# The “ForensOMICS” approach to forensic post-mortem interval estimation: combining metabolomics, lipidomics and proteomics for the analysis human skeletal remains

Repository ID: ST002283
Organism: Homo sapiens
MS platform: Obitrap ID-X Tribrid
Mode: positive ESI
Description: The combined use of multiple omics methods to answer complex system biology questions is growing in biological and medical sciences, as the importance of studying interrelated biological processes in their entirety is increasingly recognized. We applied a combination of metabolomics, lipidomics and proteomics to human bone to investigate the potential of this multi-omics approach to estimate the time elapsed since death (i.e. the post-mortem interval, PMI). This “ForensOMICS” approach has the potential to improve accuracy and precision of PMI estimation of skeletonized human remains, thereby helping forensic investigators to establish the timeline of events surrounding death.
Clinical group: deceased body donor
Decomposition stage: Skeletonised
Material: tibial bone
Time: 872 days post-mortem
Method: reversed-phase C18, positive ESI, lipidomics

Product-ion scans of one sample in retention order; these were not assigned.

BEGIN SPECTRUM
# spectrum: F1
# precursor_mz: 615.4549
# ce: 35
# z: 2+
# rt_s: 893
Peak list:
1) 117.0906 ... 12
2) 133.0857 ... 100
3) 173.4533 ... 9
4) 173.4626 ... 56
5) 177.1119 ... 40
6) 199.1250 ... 11
7) 221.1381 ... 28
8) 243.1512 ... 9
9) 265.1642 ... 8
10) 283.1741 ... 9
11) 309.1907 ... 8
12) 341.3412 ... 8
13) 385.3695 ... 10
14) 696.4385 ... 10
15) 740.4634 ... 9
16) 872.5439 ... 8
17) 948.7202 ... 8
18) 993.7473 ... 8
END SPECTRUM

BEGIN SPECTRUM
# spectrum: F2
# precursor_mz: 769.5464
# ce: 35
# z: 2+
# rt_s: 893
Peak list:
1) 131.0701 ... 9
2) 133.0857 ... 100
3) 173.4576 ... 66
4) 173.4669 ... 9
5) 177.1120 ... 46
6) 199.1248 ... 9
7) 221.1384 ... 23
8) 229.6513 ... 7
9) 265.1644 ... 7
10) 341.3417 ... 19
11) 353.2159 ... 8
12) 385.3670 ... 8
13) 761.5330 ... 8
14) 769.5442 ... 20
15) 1124.8163 ... 7
16) 1168.8521 ... 8
17) 1256.8951 ... 9
18) 1301.9275 ... 8
END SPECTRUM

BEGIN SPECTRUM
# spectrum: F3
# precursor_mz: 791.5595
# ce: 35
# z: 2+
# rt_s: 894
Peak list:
1) 133.0857 ... 100
2) 173.4575 ... 50
3) 175.0966 ... 9
4) 177.1120 ... 45
5) 199.1252 ... 10
6) 221.1380 ... 25
7) 229.6515 ... 11
8) 265.1642 ... 7
9) 309.1916 ... 7
10) 341.3433 ... 12
11) 353.2182 ... 7
12) 385.3685 ... 14
13) 783.5491 ... 9
14) 1004.6209 ... 8
15) 1048.6486 ... 8
16) 1213.8756 ... 9
17) 1224.7421 ... 7
18) 1345.9534 ... 10
END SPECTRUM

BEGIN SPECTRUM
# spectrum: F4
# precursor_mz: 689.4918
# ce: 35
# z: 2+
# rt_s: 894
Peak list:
1) 133.0857 ... 100
2) 173.4624 ... 85
3) 175.0960 ... 11
4) 177.1119 ... 65
5) 199.1252 ... 14
6) 221.1380 ... 33
7) 243.1515 ... 11
8) 313.3102 ... 17
9) 353.2170 ... 12
10) 357.3364 ... 19
11) 681.4839 ... 10
12) 689.4940 ... 14
13) 740.4601 ... 10
14) 828.5135 ... 13
15) 1052.7617 ... 11
16) 1062.1182 ... 11
17) 1097.7932 ... 10
18) 1335.9283 ... 10
END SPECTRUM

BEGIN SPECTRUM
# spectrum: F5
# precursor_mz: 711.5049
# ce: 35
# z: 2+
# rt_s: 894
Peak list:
1) 133.0857 ... 100
2) 147.3403 ... 10
3) 147.3500 ... 13
4) 147.3607 ... 22
5) 147.3705 ... 9
6) 173.4626 ... 40
7) 175.0960 ... 9
8) 177.1120 ... 44
9) 221.1382 ... 21
10) 265.1652 ... 9
11) 309.1895 ... 8
12) 313.3102 ... 21
13) 341.7768 ... 8
14) 353.2189 ... 9
15) 357.3362 ... 16
16) 711.5040 ... 10
17) 872.5455 ... 9
18) 1140.8158 ... 8
END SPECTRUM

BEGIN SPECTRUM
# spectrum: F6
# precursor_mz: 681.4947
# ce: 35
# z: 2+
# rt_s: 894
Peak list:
1) 133.0857 ... 100
2) 134.0896 ... 9
3) 173.4605 ... 82
4) 177.1119 ... 50
5) 199.1252 ... 8
6) 221.1385 ... 26
7) 317.0556 ... 7
8) 333.7799 ... 9
9) 341.3415 ... 16
10) 385.3679 ... 8
11) 490.6397 ... 8
12) 664.4550 ... 14
13) 673.4816 ... 12
14) 872.5432 ... 11
15) 1036.7628 ... 14
16) 1124.8188 ... 12
17) 1206.8630 ... 8
18) 1207.0380 ... 7
END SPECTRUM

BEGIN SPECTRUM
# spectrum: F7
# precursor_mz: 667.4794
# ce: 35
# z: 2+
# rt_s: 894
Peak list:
1) 133.0857 ... 100
2) 134.0891 ... 8
3) 173.4551 ... 44
4) 173.4641 ... 53
5) 177.1120 ... 58
6) 199.1251 ... 22
7) 221.1377 ... 26
8) 309.1899 ... 8
9) 313.3103 ... 18
10) 357.3373 ... 14
11) 451.3426 ... 8
12) 563.1353 ... 10
13) 767.4717 ... 8
14) 829.5176 ... 10
15) 856.5101 ... 9
16) 916.5704 ... 9
17) 917.5783 ... 9
18) 1052.7571 ... 9
END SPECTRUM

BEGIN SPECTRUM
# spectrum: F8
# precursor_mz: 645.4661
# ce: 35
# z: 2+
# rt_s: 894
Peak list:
1) 117.0906 ... 19
2) 133.0857 ... 100
3) 147.3517 ... 11
4) 147.3607 ... 27
5) 173.4611 ... 53
6) 177.1119 ... 56
7) 199.1256 ... 16
8) 221.1383 ... 24
9) 243.1513 ... 20
10) 313.3099 ... 12
11) 357.3364 ... 11
12) 535.2077 ... 10
13) 696.4285 ... 11
14) 740.4652 ... 12
15) 784.4886 ... 11
16) 828.5219 ... 12
17) 964.7028 ... 10
18) 1097.7997 ... 10
END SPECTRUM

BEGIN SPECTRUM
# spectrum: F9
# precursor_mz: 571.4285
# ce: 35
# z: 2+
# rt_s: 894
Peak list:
1) 117.0909 ... 7
2) 133.0857 ... 100
3) 173.4602 ... 58
4) 177.1119 ... 44
5) 199.1245 ... 11
6) 221.1382 ... 17
7) 265.1639 ... 9
8) 283.1751 ... 8
9) 341.3417 ... 8
10) 428.2624 ... 18
11) 428.7633 ... 7
12) 436.7751 ... 10
13) 456.2408 ... 6
14) 547.3323 ... 7
15) 554.4318 ... 7
16) 591.3560 ... 7
17) 696.4390 ... 14
18) 740.4624 ... 7
END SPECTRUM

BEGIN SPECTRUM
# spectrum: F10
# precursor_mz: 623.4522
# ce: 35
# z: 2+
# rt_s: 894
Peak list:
1) 117.0907 ... 17
2) 131.0700 ... 9
3) 133.0856 ... 100
4) 134.0891 ... 13
5) 173.4555 ... 31
6) 173.4651 ... 23
7) 177.1119 ... 56
8) 199.1252 ... 16
9) 221.1381 ... 34
10) 229.6519 ... 8
11) 283.1748 ... 10
12) 313.3105 ... 10
13) 357.3356 ... 10
14) 635.3857 ... 9
15) 696.4336 ... 7
16) 740.4626 ... 10
17) 767.4649 ... 8
18) 784.4885 ... 9
END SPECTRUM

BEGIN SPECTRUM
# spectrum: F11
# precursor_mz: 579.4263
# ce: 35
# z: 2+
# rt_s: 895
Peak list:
1) 117.0908 ... 15
2) 131.0700 ... 8
3) 133.0856 ... 100
4) 173.4559 ... 53
5) 173.4653 ... 29
6) 175.0960 ... 8
7) 177.1120 ... 40
8) 199.1251 ... 18
9) 221.1381 ... 23
10) 227.4254 ... 7
11) 309.1916 ... 8
12) 313.3098 ... 10
13) 357.3371 ... 8
14) 571.4144 ... 12
15) 679.4071 ... 8
16) 696.4404 ... 10
17) 920.6836 ... 9
18) 1036.9760 ... 9
END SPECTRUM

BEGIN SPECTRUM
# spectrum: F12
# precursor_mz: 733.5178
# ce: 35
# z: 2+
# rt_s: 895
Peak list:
1) 133.0857 ... 100
2) 161.1176 ... 7
3) 173.4611 ... 97
4) 177.1119 ... 48
5) 207.6387 ... 7
6) 221.1384 ... 18
7) 243.1517 ... 10
8) 309.1922 ... 9
9) 313.3101 ... 20
10) 315.1812 ... 6
11) 358.3410 ... 7
12) 371.2244 ... 7
13) 373.6539 ... 7
14) 520.3992 ... 8
15) 625.8494 ... 8
16) 639.5048 ... 8
17) 702.2881 ... 9
18) 960.5947 ... 9
END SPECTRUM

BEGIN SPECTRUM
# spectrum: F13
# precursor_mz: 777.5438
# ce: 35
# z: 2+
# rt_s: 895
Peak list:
1) 133.0857 ... 100
2) 173.4565 ... 46
3) 173.4658 ... 15
4) 177.1120 ... 36
5) 199.1256 ... 8
6) 221.1383 ... 27
7) 265.1637 ... 8
8) 309.1907 ... 9
9) 313.3095 ... 11
10) 353.2176 ... 9
11) 357.3366 ... 15
12) 397.2430 ... 9
13) 769.5272 ... 10
14) 1048.6492 ... 14
15) 1229.8615 ... 9
16) 1273.8937 ... 8
17) 1316.9160 ... 9
18) 1317.9280 ... 12
END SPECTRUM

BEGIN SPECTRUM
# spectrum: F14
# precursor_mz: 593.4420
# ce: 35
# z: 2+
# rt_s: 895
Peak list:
1) 117.0907 ... 14
2) 133.0857 ... 100
3) 134.0891 ... 10
4) 147.3503 ... 9
5) 147.3598 ... 16
6) 147.3696 ... 9
7) 173.4587 ... 35
8) 177.1119 ... 43
9) 199.1252 ... 16
10) 221.1380 ... 27
11) 222.1410 ... 9
12) 309.1905 ... 8
13) 341.3412 ... 11
14) 385.3672 ... 7
15) 459.2882 ... 8
16) 679.4129 ... 8
17) 861.6680 ... 7
18) 905.6895 ... 7
END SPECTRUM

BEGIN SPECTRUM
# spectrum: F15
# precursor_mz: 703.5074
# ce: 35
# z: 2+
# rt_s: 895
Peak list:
1) 131.0702 ... 10
2) 133.0858 ... 100
3) 155.0990 ... 9
4) 173.4602 ... 49
5) 175.0961 ... 10
6) 177.1120 ... 49
7) 199.1250 ... 15
8) 221.1382 ... 24
9) 243.1514 ... 11
10) 265.1639 ... 8
11) 341.3421 ... 21
12) 353.2157 ... 8
13) 385.3677 ... 14
14) 784.4879 ... 8
15) 828.5148 ... 8
16) 855.5127 ... 8
17) 872.5407 ... 10
18) 1036.7698 ... 10
END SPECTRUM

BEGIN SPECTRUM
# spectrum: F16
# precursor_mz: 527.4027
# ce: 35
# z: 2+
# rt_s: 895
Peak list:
1) 133.0857 ... 100
2) 134.0893 ... 8
3) 147.3541 ... 9
4) 147.3594 ... 12
5) 173.4592 ... 50
6) 177.1118 ... 30
7) 199.1250 ... 14
8) 221.1382 ... 21
9) 243.1511 ... 14
10) 327.2012 ... 12
11) 341.3415 ... 8
12) 353.2170 ... 8
13) 384.2353 ... 18
14) 510.4088 ... 15
15) 518.8885 ... 9
16) 547.3331 ... 9
17) 591.3593 ... 18
18) 679.4138 ... 8
END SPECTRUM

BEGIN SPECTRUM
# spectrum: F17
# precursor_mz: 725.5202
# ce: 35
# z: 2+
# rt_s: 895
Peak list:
1) 133.0857 ... 100
2) 155.0984 ... 9
3) 173.4570 ... 61
4) 173.4662 ... 13
5) 177.1121 ... 37
6) 199.1247 ... 10
7) 221.1383 ... 34
8) 265.1645 ... 10
9) 283.1744 ... 7
10) 309.1910 ... 11
11) 341.3415 ... 18
12) 385.3681 ... 13
13) 717.0098 ... 7
14) 725.5195 ... 14
15) 828.5113 ... 7
16) 1004.6182 ... 8
17) 1124.8271 ... 8
18) 1257.9108 ... 11
END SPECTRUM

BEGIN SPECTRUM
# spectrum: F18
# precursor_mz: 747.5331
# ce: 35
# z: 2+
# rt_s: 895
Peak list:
1) 133.0857 ... 100
2) 173.4603 ... 69
3) 177.1120 ... 57
4) 199.1249 ... 12
5) 221.1383 ... 25
6) 251.6648 ... 7
7) 265.1644 ... 11
8) 309.1904 ... 13
9) 341.3419 ... 17
10) 353.2170 ... 11
11) 385.3685 ... 13
12) 739.5210 ... 10
13) 747.5416 ... 9
14) 828.5162 ... 8
15) 943.5755 ... 8
16) 1212.8711 ... 8
17) 1213.8715 ... 9
18) 1256.9067 ... 9
END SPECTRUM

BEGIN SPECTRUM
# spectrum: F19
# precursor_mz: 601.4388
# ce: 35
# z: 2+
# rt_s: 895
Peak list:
1) 117.0909 ... 13
2) 133.0857 ... 100
3) 134.0891 ... 7
4) 173.4537 ... 12
5) 173.4628 ... 52
6) 177.1120 ... 49
7) 199.1253 ... 9
8) 207.7725 ... 6
9) 221.1384 ... 21
10) 254.1706 ... 6
11) 313.3102 ... 10
12) 357.3357 ... 8
13) 458.3915 ... 6
14) 613.3035 ... 7
15) 740.4637 ... 8
16) 784.4884 ... 10
17) 876.6518 ... 9
18) 959.5328 ... 8
END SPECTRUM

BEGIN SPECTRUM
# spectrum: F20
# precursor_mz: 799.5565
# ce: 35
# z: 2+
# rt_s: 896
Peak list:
1) 133.0856 ... 100
2) 173.4612 ... 81
3) 177.1118 ... 48
4) 199.1253 ... 11
5) 221.1380 ... 22
6) 257.5903 ... 8
7) 308.8185 ... 8
8) 313.3097 ... 17
9) 314.3135 ... 12
10) 357.3358 ... 15
11) 608.3394 ... 10
12) 620.5831 ... 10
13) 791.0430 ... 9
14) 799.5557 ... 31
15) 807.7618 ... 11
16) 903.9308 ... 12
17) 961.4222 ... 10
18) 977.1099 ... 10
END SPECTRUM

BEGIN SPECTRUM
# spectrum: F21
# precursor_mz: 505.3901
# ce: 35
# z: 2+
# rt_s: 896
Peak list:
1) 117.0909 ... 12
2) 124.0805 ... 9
3) 133.0857 ... 100
4) 173.4549 ... 46
5) 173.4647 ... 47
6) 177.1120 ... 62
7) 199.1254 ... 20
8) 221.1381 ... 33
9) 283.1754 ... 11
10) 362.2221 ... 32
11) 362.7247 ... 9
12) 459.2802 ... 10
13) 503.3071 ... 13
14) 547.3326 ... 22
15) 591.3573 ... 13
16) 592.3578 ... 9
17) 608.3849 ... 13
18) 817.6515 ... 9
END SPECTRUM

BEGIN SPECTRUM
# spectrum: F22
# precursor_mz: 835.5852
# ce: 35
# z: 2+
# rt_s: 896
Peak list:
1) 147.3494 ... 21
2) 147.3588 ... 34
3) 155.0990 ... 15
4) 173.4615 ... 70
5) 177.1119 ... 100
6) 199.1254 ... 18
7) 221.1381 ... 34
8) 229.6516 ... 19
9) 243.1514 ... 17
10) 297.3152 ... 16
11) 341.3402 ... 32
12) 353.2178 ... 16
13) 385.3674 ... 18
14) 827.5768 ... 25
15) 1257.9069 ... 22
16) 1301.9291 ... 16
17) 1302.9459 ... 15
18) 1389.9803 ... 15
END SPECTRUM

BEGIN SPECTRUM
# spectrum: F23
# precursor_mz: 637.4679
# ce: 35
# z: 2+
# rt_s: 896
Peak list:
1) 117.0909 ... 15
2) 133.0857 ... 94
3) 170.4582 ... 8
4) 173.4526 ... 18
5) 173.4615 ... 100
6) 177.1120 ... 49
7) 209.1389 ... 8
8) 221.1378 ... 17
9) 243.1521 ... 8
10) 283.1755 ... 9
11) 297.3151 ... 11
12) 309.1898 ... 12
13) 317.6407 ... 8
14) 370.7368 ... 8
15) 385.3675 ... 13
16) 412.8362 ... 9
17) 746.4979 ... 8
18) 852.7487 ... 12
END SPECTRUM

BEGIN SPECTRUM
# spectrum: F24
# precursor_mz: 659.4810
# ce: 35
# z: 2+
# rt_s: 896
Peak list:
1) 117.0909 ... 15
2) 133.0856 ... 91
3) 134.0889 ... 12
4) 173.4528 ... 21
5) 173.4624 ... 100
6) 177.1119 ... 47
7) 218.9785 ... 11
8) 221.1378 ... 25
9) 221.6388 ... 11
10) 229.6516 ... 12
11) 251.6658 ... 11
12) 341.3408 ... 19
13) 385.3669 ... 12
14) 452.0794 ... 11
15) 608.5360 ... 11
16) 723.4408 ... 13
17) 855.5156 ... 12
18) 1093.8301 ... 12
END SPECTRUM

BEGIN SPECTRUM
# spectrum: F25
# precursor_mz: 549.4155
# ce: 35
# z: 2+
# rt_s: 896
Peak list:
1) 128.4510 ... 16
2) 133.0857 ... 96
3) 147.3274 ... 20
4) 147.3364 ... 25
5) 147.3567 ... 59
6) 147.3668 ... 23
7) 147.3764 ... 15
8) 161.2430 ... 16
9) 173.4573 ... 100
10) 177.1119 ... 47
11) 199.4197 ... 16
12) 221.1387 ... 20
13) 404.3367 ... 16
14) 406.2508 ... 17
15) 406.7482 ... 23
16) 407.2498 ... 17
17) 534.9286 ... 18
18) 684.1638 ... 18
END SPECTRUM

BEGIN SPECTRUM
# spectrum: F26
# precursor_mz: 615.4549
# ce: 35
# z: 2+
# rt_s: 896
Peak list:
1) 117.0908 ... 10
2) 133.0857 ... 100
3) 173.4570 ... 56
4) 173.4661 ... 12
5) 177.1120 ... 57
6) 199.1248 ... 13
7) 221.1379 ... 31
8) 243.1521 ... 8
9) 341.3412 ... 14
10) 415.2552 ... 7
11) 723.4385 ... 7
12) 784.4869 ... 9
13) 811.4916 ... 8
14) 872.5431 ... 9
15) 873.5396 ... 8
16) 992.7416 ... 9
17) 1036.7693 ... 7
18) 1080.7961 ... 8
END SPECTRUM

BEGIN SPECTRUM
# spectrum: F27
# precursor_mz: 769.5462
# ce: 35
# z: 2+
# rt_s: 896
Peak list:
1) 131.0701 ... 12
2) 133.0857 ... 100
3) 173.4548 ... 51
4) 173.4644 ... 63
5) 177.1120 ... 63
6) 199.1250 ... 15
7) 221.1381 ... 25
8) 288.3280 ... 10
9) 341.3417 ... 16
10) 375.8293 ... 11
11) 385.3685 ... 16
12) 761.5374 ... 12
13) 769.5464 ... 30
14) 865.3355 ... 10
15) 1048.6516 ... 10
16) 1049.6534 ... 12
17) 1080.8037 ... 12
18) 1375.5820 ... 11
END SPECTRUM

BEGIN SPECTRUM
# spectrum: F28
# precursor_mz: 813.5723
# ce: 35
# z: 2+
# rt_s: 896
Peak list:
1) 173.4570 ... 64
2) 173.4664 ... 17
3) 175.0963 ... 17
4) 177.1119 ... 100
5) 184.0731 ... 72
6) 199.1252 ... 23
7) 221.1382 ... 67
8) 229.6516 ... 15
9) 265.1645 ... 17
10) 283.1749 ... 17
11) 309.1905 ... 23
12) 341.3417 ... 23
13) 353.2177 ... 15
14) 385.3685 ... 24
15) 805.0597 ... 18
16) 1092.6747 ... 13
17) 1344.9468 ... 15
18) 1388.9818 ... 17
END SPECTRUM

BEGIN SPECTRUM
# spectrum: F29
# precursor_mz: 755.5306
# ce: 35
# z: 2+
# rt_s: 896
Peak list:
1) 131.0701 ... 9
2) 133.0857 ... 100
3) 173.4543 ... 9
4) 173.4639 ... 17
5) 175.0963 ... 8
6) 177.1120 ... 50
7) 199.1250 ... 9
8) 221.1381 ... 31
9) 265.1645 ... 8
10) 313.3101 ... 17
11) 341.7769 ... 9
12) 353.2176 ... 11
13) 357.3369 ... 13
14) 578.5201 ... 8
15) 747.5199 ... 10
16) 755.5293 ... 15
17) 1228.8693 ... 8
18) 1229.8726 ... 9
END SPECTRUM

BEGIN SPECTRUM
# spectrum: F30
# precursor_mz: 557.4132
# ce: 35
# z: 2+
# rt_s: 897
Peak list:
1) 133.0857 ... 100
2) 173.4528 ... 7
3) 173.4622 ... 34
4) 175.0962 ... 8
5) 177.1120 ... 48
6) 199.1252 ... 12
7) 221.1381 ... 31
8) 265.1643 ... 8
9) 313.3101 ... 12
10) 353.2185 ... 7
11) 357.3362 ... 8
12) 371.2284 ... 9
13) 372.2312 ... 15
14) 428.7639 ... 7
15) 540.4190 ... 9
16) 784.4889 ... 7
17) 876.6638 ... 7
18) 920.6916 ... 8
END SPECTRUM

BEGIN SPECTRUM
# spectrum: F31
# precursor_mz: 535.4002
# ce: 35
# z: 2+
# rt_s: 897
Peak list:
1) 117.0907 ... 12
2) 124.0804 ... 8
3) 133.0857 ... 100
4) 134.0890 ... 11
5) 147.3541 ... 17
6) 147.3636 ... 8
7) 147.3739 ... 9
8) 173.4565 ... 24
9) 173.4656 ... 11
10) 177.1119 ... 53
11) 199.1248 ... 13
12) 221.1381 ... 27
13) 283.1752 ... 8
14) 313.3098 ... 10
15) 406.2487 ... 13
16) 547.3322 ... 8
17) 591.3587 ... 15
18) 679.4103 ... 8
END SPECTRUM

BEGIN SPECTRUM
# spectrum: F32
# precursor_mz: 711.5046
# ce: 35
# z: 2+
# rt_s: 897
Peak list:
1) 133.0856 ... 100
2) 173.4536 ... 13
3) 173.4628 ... 61
4) 175.0964 ... 10
5) 177.1120 ... 64
6) 221.1380 ... 33
7) 251.6641 ... 14
8) 265.1649 ... 10
9) 269.2843 ... 9
10) 283.1746 ... 10
11) 313.3101 ... 17
12) 357.3365 ... 19
13) 702.9912 ... 10
14) 711.5032 ... 20
15) 828.5172 ... 11
16) 916.5636 ... 11
17) 960.5955 ... 14
18) 1185.8488 ... 11
END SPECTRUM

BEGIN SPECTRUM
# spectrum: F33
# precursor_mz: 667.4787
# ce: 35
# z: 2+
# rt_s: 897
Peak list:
1) 131.0701 ... 11
2) 133.0856 ... 100
3) 173.4560 ... 43
4) 173.4653 ... 23
5) 177.1120 ... 55
6) 199.1248 ... 14
7) 221.1380 ... 19
8) 243.1507 ... 9
9) 309.1901 ... 9
10) 313.3097 ... 13
11) 341.7765 ... 11
12) 353.2179 ... 11
13) 357.3368 ... 8
14) 784.4866 ... 8
15) 828.5090 ... 11
16) 1008.7399 ... 9
17) 1140.8201 ... 9
18) 1185.8643 ... 7
END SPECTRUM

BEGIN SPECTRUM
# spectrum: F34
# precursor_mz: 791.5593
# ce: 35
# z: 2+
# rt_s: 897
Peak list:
1) 133.0856 ... 100
2) 173.4557 ... 58
3) 173.4651 ... 40
4) 175.0961 ... 13
5) 177.1119 ... 36
6) 221.1379 ... 26
7) 341.3405 ... 15
8) 353.2165 ... 12
9) 385.3684 ... 21
10) 499.2707 ... 9
11) 749.9005 ... 8
12) 783.5439 ... 14
13) 789.1976 ... 11
14) 791.5661 ... 28
15) 795.8768 ... 8
16) 873.4583 ... 9
17) 976.3779 ... 9
18) 1139.2673 ... 11
END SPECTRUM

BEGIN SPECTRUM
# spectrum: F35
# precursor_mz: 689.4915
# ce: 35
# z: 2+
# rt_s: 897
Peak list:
1) 131.0701 ... 11
2) 133.0856 ... 100
3) 147.3387 ... 8
4) 147.3479 ... 9
5) 147.3578 ... 19
6) 147.3680 ... 9
7) 147.3781 ... 9
8) 173.4555 ... 22
9) 173.4651 ... 18
10) 177.1118 ... 61
11) 221.1381 ... 27
12) 313.3100 ... 16
13) 319.7636 ... 7
14) 357.3363 ... 8
15) 872.5400 ... 10
16) 1096.7871 ... 7
17) 1124.7876 ... 7
18) 1184.8490 ... 11
END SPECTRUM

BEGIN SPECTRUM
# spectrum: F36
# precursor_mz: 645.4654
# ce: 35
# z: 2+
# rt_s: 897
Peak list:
1) 117.0908 ... 16
2) 131.0702 ... 9
3) 133.0856 ... 100
4) 173.4580 ... 46
5) 175.0966 ... 11
6) 177.1120 ... 48
7) 199.1250 ... 14
8) 221.1382 ... 34
9) 309.1909 ... 9
10) 313.3100 ... 13
11) 353.2176 ... 11
12) 357.3360 ... 9
13) 636.9519 ... 9
14) 767.4644 ... 12
15) 784.4911 ... 10
16) 828.5167 ... 10
17) 1096.7880 ... 9
18) 1097.7939 ... 10
END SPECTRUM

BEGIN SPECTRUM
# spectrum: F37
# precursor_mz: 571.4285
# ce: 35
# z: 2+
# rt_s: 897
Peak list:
1) 117.0906 ... 13
2) 133.0856 ... 100
3) 173.4613 ... 58
4) 175.0961 ... 10
5) 177.1119 ... 50
6) 199.1251 ... 14
7) 221.1384 ... 21
8) 265.1640 ... 10
9) 341.3434 ... 9
10) 371.2281 ... 8
11) 385.3688 ... 9
12) 428.2615 ... 9
13) 547.3342 ... 7
14) 554.4346 ... 8
15) 608.3825 ... 7
16) 652.4105 ... 8
17) 741.4612 ... 10
18) 904.6967 ... 12
END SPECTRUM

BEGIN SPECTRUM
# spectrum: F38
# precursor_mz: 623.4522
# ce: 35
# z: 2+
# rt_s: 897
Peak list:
1) 117.0906 ... 14
2) 133.0856 ... 100
3) 173.4610 ... 48
4) 177.1119 ... 46
5) 199.1251 ... 15
6) 221.1381 ... 30
7) 313.3099 ... 19
8) 357.3363 ... 12
9) 615.4389 ... 10
10) 679.4084 ... 10
11) 740.4615 ... 13
12) 784.4879 ... 9
13) 811.4870 ... 10
14) 855.5086 ... 8
15) 920.6896 ... 9
16) 964.7133 ... 10
17) 1008.7440 ... 10
18) 1052.7574 ... 10
END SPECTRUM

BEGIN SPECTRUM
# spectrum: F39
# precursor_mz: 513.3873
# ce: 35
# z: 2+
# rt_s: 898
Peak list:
1) 117.0908 ... 8
2) 133.0857 ... 100
3) 134.0891 ... 9
4) 173.4563 ... 41
5) 173.4657 ... 17
6) 177.1120 ... 41
7) 199.1250 ... 23
8) 221.1383 ... 18
9) 283.1747 ... 8
10) 327.2009 ... 13
11) 328.2050 ... 16
12) 357.3373 ... 8
13) 384.2368 ... 16
14) 384.7372 ... 8
15) 496.3935 ... 9
16) 547.3327 ... 11
17) 591.3583 ... 8
18) 679.4076 ... 7
END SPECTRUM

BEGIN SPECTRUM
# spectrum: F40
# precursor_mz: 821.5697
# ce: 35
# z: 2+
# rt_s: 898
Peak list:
1) 147.3539 ... 36
2) 147.3633 ... 29
3) 147.3739 ... 19
4) 173.4599 ... 100
5) 177.1119 ... 81
6) 221.1379 ... 50
7) 309.1917 ... 17
8) 523.4713 ... 38
9) 549.4868 ... 61
10) 551.5005 ... 20
11) 577.5170 ... 25
12) 666.5206 ... 20
13) 813.5570 ... 17
14) 814.0572 ... 18
15) 823.0720 ... 19
16) 938.5712 ... 18
17) 1273.9149 ... 18
18) 1506.2089 ... 17
END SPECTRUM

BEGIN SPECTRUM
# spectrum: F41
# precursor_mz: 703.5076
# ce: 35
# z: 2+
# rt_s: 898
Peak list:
1) 133.0856 ... 100
2) 134.0890 ... 7
3) 155.0987 ... 6
4) 173.4561 ... 27
5) 173.4656 ... 13
6) 175.0959 ... 8
7) 177.1118 ... 51
8) 199.1246 ... 11
9) 221.1380 ... 24
10) 229.6509 ... 7
11) 243.1513 ... 6
12) 265.1643 ... 10
13) 341.3418 ... 13
14) 385.3682 ... 10
15) 560.8417 ... 8
16) 695.4919 ... 7
17) 828.5121 ... 8
18) 1169.8523 ... 6
END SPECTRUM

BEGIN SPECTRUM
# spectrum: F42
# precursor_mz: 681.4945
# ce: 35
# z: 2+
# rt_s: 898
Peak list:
1) 131.0698 ... 8
2) 133.0856 ... 100
3) 173.4589 ... 63
4) 177.1118 ... 52
5) 199.1249 ... 12
6) 221.1382 ... 28
7) 265.1648 ... 8
8) 341.3416 ... 14
9) 353.2174 ... 11
10) 385.3687 ... 13
11) 496.2717 ... 9
12) 664.4576 ... 15
13) 672.9786 ... 10
14) 673.4805 ... 9
15) 872.5417 ... 8
16) 960.5977 ... 8
17) 1036.7677 ... 8
18) 1037.7742 ... 10
END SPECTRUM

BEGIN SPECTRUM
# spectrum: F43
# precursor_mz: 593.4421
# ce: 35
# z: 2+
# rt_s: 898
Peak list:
1) 117.0907 ... 14
2) 133.0856 ... 100
3) 134.0891 ... 9
4) 173.4610 ... 66
5) 177.1120 ... 51
6) 199.1249 ... 20
7) 221.1382 ... 28
8) 283.1755 ... 10
9) 341.3407 ... 10
10) 353.2176 ... 8
11) 385.3673 ... 16
12) 450.2749 ... 15
13) 635.3812 ... 13
14) 696.4387 ... 10
15) 767.4628 ... 11
16) 784.4877 ... 13
17) 872.5401 ... 7
18) 1036.7748 ... 9
END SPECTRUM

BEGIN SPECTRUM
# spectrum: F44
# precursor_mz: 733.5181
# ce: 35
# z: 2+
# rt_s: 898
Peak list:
1) 131.0700 ... 9
2) 133.0857 ... 100
3) 134.0890 ... 9
4) 161.1172 ... 7
5) 173.4594 ... 31
6) 175.0964 ... 9
7) 177.1120 ... 57
8) 199.1249 ... 11
9) 221.1380 ... 17
10) 283.1750 ... 9
11) 309.1910 ... 7
12) 313.3099 ... 15
13) 353.2172 ... 9
14) 357.3363 ... 8
15) 725.5084 ... 9
16) 960.5917 ... 6
17) 1140.8153 ... 9
18) 1185.8456 ... 6
END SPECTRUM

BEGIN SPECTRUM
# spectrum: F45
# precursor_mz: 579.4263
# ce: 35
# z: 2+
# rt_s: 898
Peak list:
1) 117.0907 ... 11
2) 131.0703 ... 7
3) 133.0857 ... 100
4) 173.4563 ... 27
5) 173.4656 ... 10
6) 177.1120 ... 40
7) 199.1253 ... 12
8) 199.6268 ... 7
9) 221.1381 ... 23
10) 313.3097 ... 9
11) 353.2176 ... 10
12) 357.3369 ... 7
13) 652.4105 ... 7
14) 696.4371 ... 8
15) 723.4362 ... 7
16) 784.4904 ... 8
17) 828.5178 ... 7
18) 921.6906 ... 7
END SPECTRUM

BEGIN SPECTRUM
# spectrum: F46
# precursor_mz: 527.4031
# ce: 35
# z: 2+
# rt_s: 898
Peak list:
1) 102.0673 ... 9
2) 117.0907 ... 7
3) 133.0856 ... 100
4) 134.0891 ... 8
5) 147.3468 ... 7
6) 147.3566 ... 15
7) 173.4574 ... 26
8) 177.1120 ... 45
9) 199.1249 ... 12
10) 221.1383 ... 21
11) 265.1640 ... 7
12) 327.2012 ... 16
13) 328.2048 ... 8
14) 384.2357 ... 16
15) 384.7377 ... 8
16) 385.3688 ... 9
17) 547.3354 ... 11
18) 635.3838 ... 12
END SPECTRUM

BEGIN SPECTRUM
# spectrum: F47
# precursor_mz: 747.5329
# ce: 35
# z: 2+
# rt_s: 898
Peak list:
1) 133.0856 ... 100
2) 173.4558 ... 84
3) 173.4653 ... 53
4) 177.1119 ... 46
5) 200.9248 ... 10
6) 219.2773 ... 10
7) 221.1380 ... 31
8) 225.0083 ... 12
9) 251.4514 ... 11
10) 283.1748 ... 10
11) 309.1902 ... 12
12) 341.3401 ... 19
13) 623.6044 ... 12
14) 739.5162 ... 10
15) 828.5128 ... 12
16) 961.5889 ... 12
17) 1219.6146 ... 13
18) 1475.5687 ... 12
END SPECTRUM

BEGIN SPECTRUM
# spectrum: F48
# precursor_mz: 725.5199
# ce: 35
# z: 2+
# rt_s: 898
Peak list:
1) 133.0856 ... 70
2) 173.4605 ... 100
3) 177.1120 ... 27
4) 199.1249 ... 12
5) 221.1379 ... 17
6) 261.4785 ... 9
7) 265.1640 ... 11
8) 291.9472 ... 9
9) 341.3419 ... 15
10) 353.2177 ... 11
11) 408.2896 ... 9
12) 592.8036 ... 9
13) 629.1558 ... 11
14) 667.5501 ... 10
15) 725.5211 ... 11
16) 744.1247 ... 9
17) 1212.8563 ... 12
18) 1226.9379 ... 9
END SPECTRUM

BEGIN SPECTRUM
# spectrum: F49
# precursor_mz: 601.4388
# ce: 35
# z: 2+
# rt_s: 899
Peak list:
1) 117.0906 ... 17
2) 133.0857 ... 100
3) 173.4531 ... 19
4) 173.4626 ... 92
5) 177.1120 ... 46
6) 199.1253 ... 16
7) 221.1380 ... 28
8) 265.1649 ... 10
9) 313.3092 ... 12
10) 356.1654 ... 8
11) 398.3240 ... 8
12) 472.7888 ... 8
13) 480.8035 ... 8
14) 740.4638 ... 11
15) 877.6655 ... 9
16) 927.7812 ... 9
17) 1008.7320 ... 9
18) 1087.1591 ... 8
END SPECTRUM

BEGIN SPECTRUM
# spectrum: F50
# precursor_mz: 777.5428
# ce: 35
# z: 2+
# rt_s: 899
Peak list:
1) 133.0856 ... 100
2) 147.3436 ... 19
3) 147.3534 ... 32
4) 147.3627 ... 17
5) 147.3739 ... 16
6) 173.4595 ... 82
7) 177.1119 ... 46
8) 221.1384 ... 29
9) 243.1518 ... 15
10) 313.3109 ... 22
11) 327.2017 ... 12
12) 329.4640 ... 13
13) 357.3375 ... 17
14) 533.0334 ... 12
15) 637.5802 ... 12
16) 749.9592 ... 13
17) 1054.6760 ... 13
18) 1229.8705 ... 14
END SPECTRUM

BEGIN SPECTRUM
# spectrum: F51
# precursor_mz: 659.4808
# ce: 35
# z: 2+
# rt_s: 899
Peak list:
1) 117.0908 ... 11
2) 133.0856 ... 100
3) 173.4560 ... 64
4) 173.4656 ... 33
5) 175.0961 ... 9
6) 177.1120 ... 52
7) 221.1383 ... 43
8) 243.1527 ... 9
9) 309.1904 ... 9
10) 341.3416 ... 12
11) 353.2174 ... 14
12) 442.6174 ... 9
13) 505.4378 ... 9
14) 650.9722 ... 10
15) 651.4704 ... 11
16) 816.5423 ... 9
17) 1013.2725 ... 9
18) 1124.8199 ... 10
END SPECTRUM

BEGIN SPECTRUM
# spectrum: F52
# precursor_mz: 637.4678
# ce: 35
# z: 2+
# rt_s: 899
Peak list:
1) 133.0857 ... 98
2) 173.4590 ... 100
3) 177.1119 ... 45
4) 199.1251 ... 8
5) 221.1380 ... 31
6) 229.6518 ... 8
7) 243.1523 ... 9
8) 251.6647 ... 10
9) 341.3415 ... 18
10) 552.4792 ... 9
11) 723.4362 ... 9
12) 763.2999 ... 9
13) 807.4776 ... 9
14) 872.5333 ... 13
15) 972.4106 ... 9
16) 992.7469 ... 11
17) 993.7487 ... 10
18) 1209.5601 ... 10
END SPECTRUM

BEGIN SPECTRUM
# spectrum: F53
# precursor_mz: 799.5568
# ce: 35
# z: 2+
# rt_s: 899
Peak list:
1) 133.0857 ... 50
2) 152.1451 ... 7
3) 173.4598 ... 100
4) 177.1119 ... 25
5) 188.0193 ... 6
6) 193.6367 ... 5
7) 195.0356 ... 7
8) 216.8123 ... 7
9) 221.1383 ... 22
10) 228.6823 ... 6
11) 257.6743 ... 6
12) 309.1915 ... 7
13) 313.3098 ... 8
14) 371.0091 ... 6
15) 799.5579 ... 19
16) 1185.8480 ... 9
END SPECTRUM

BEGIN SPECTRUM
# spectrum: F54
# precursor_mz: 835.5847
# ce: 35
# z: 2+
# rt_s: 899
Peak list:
1) 141.5112 ... 12
2) 153.4119 ... 13
3) 161.8453 ... 12
4) 173.4570 ... 100
5) 173.4661 ... 15
6) 177.0099 ... 12
7) 177.1121 ... 44
8) 180.2850 ... 12
9) 188.4542 ... 12
10) 194.1467 ... 13
11) 213.0196 ... 13
12) 221.1384 ... 29
13) 254.0926 ... 15
14) 624.0284 ... 16
15) 801.9757 ... 14
16) 914.5720 ... 15
17) 1078.2067 ... 14
18) 1166.9850 ... 13
END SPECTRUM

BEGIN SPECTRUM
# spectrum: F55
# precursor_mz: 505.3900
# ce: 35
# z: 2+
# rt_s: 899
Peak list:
1) 117.0907 ... 9
2) 124.0805 ... 8
3) 133.0857 ... 100
4) 147.3491 ... 9
5) 147.3588 ... 12
6) 173.4597 ... 36
7) 177.1120 ... 50
8) 199.1251 ... 15
9) 199.6273 ... 8
10) 221.1381 ... 30
11) 283.1749 ... 11
12) 362.2227 ... 25
13) 459.2829 ... 9
14) 503.3055 ... 16
15) 547.3325 ... 19
16) 591.3583 ... 15
17) 635.3855 ... 13
18) 816.6395 ... 8
END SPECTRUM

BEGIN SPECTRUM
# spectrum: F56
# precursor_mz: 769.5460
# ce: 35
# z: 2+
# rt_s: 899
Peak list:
1) 131.0701 ... 15
2) 133.0857 ... 100
3) 161.1165 ... 9
4) 173.4573 ... 75
5) 175.0965 ... 9
6) 177.1119 ... 49
7) 199.1255 ... 13
8) 207.6376 ... 9
9) 221.1382 ... 31
10) 341.3417 ... 13
11) 353.2168 ... 12
12) 385.3684 ... 13
13) 769.5493 ... 10
14) 872.5500 ... 13
15) 960.5973 ... 12
16) 1048.6461 ... 11
17) 1301.9343 ... 13
18) 1475.5669 ... 10
END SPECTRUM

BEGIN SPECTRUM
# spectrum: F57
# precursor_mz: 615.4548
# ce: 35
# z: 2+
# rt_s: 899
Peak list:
1) 133.0857 ... 92
2) 135.5744 ... 6
3) 151.8079 ... 8
4) 173.4613 ... 100
5) 177.1119 ... 42
6) 187.7687 ... 8
7) 221.1382 ... 19
8) 229.6515 ... 11
9) 243.1504 ... 8
10) 278.2929 ... 10
11) 291.5396 ... 9
12) 336.0598 ... 10
13) 353.2162 ... 15
14) 380.6386 ... 10
15) 385.3679 ... 12
16) 506.5689 ... 10
17) 542.0179 ... 9
18) 652.4129 ... 9
END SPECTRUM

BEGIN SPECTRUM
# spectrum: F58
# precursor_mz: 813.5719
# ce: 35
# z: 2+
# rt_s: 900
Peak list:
1) 173.4534 ... 19
2) 173.4625 ... 100
3) 175.0966 ... 20
4) 177.1120 ... 80
5) 199.1256 ... 18
6) 221.1381 ... 41
7) 221.7891 ... 12
8) 265.1636 ... 16
9) 282.9480 ... 13
10) 327.9120 ... 15
11) 341.3421 ... 37
12) 385.3686 ... 31
13) 805.0574 ... 14
14) 805.5616 ... 23
15) 813.5725 ... 34
16) 881.7154 ... 14
17) 1092.6584 ... 15
18) 1165.5734 ... 14
END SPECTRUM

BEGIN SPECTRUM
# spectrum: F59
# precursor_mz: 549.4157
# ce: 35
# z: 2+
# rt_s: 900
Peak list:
1) 117.0907 ... 10
2) 133.0857 ... 100
3) 146.6939 ... 7
4) 173.4609 ... 96
5) 175.0961 ... 8
6) 177.1120 ... 45
7) 190.4650 ... 6
8) 195.3960 ... 6
9) 214.8837 ... 7
10) 221.1383 ... 35
11) 232.5766 ... 7
12) 265.1641 ... 10
13) 406.2505 ... 10
14) 406.7520 ... 11
15) 429.8362 ... 7
16) 604.4943 ... 8
17) 640.9283 ... 7
18) 679.4116 ... 10
END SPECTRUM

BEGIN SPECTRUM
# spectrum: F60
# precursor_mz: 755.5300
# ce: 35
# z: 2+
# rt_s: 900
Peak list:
1) 133.0858 ... 100
2) 147.3510 ... 12
3) 147.3613 ... 24
4) 147.3807 ... 10
5) 173.4589 ... 58
6) 177.1120 ... 52
7) 199.1253 ... 17
8) 221.1384 ... 25
9) 309.1906 ... 11
10) 313.3101 ... 13
11) 357.3362 ... 19
12) 755.5300 ... 19
13) 1007.2709 ... 9
14) 1039.9412 ... 10
15) 1140.8309 ... 9
16) 1184.8490 ... 10
17) 1272.8965 ... 10
18) 1273.8926 ... 10
END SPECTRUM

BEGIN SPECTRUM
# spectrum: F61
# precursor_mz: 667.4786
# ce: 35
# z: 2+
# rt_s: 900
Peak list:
1) 133.0857 ... 100
2) 173.4553 ... 44
3) 173.4650 ... 37
4) 177.1120 ... 48
5) 199.1246 ... 10
6) 221.1380 ... 21
7) 229.6517 ... 12
8) 265.1648 ... 10
9) 283.1747 ... 8
10) 313.3103 ... 20
11) 327.2015 ... 9
12) 357.3365 ... 12
13) 658.9633 ... 12
14) 667.4797 ... 11
15) 811.4907 ... 12
16) 1008.7383 ... 9
17) 1052.7684 ... 9
18) 1141.8193 ... 12
END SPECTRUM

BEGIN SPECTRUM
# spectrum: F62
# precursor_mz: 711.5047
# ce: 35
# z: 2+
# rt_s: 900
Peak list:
1) 133.0857 ... 100
2) 134.0893 ... 9
3) 173.4626 ... 73
4) 177.1120 ... 48
5) 199.1254 ... 15
6) 221.1383 ... 38
7) 229.6520 ... 10
8) 265.1643 ... 16
9) 309.1912 ... 11
10) 313.3097 ... 21
11) 353.2164 ... 9
12) 357.3369 ... 9
13) 397.2442 ... 8
14) 702.9885 ... 10
15) 711.5026 ... 13
16) 916.5634 ... 18
17) 1096.7903 ... 10
18) 1185.8467 ... 13
END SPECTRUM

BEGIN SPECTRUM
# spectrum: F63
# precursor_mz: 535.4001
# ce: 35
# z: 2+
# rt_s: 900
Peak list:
1) 117.0908 ... 7
2) 133.0856 ... 100
3) 134.0891 ... 12
4) 173.4597 ... 62
5) 177.1119 ... 56
6) 199.1250 ... 20
7) 220.7916 ... 7
8) 221.1381 ... 33
9) 248.1469 ... 7
10) 265.1646 ... 7
11) 295.2522 ... 6
12) 313.3096 ... 11
13) 353.2171 ... 8
14) 406.2471 ... 16
15) 406.7507 ... 8
16) 591.3558 ... 7
17) 635.3863 ... 14
18) 679.4120 ... 9
END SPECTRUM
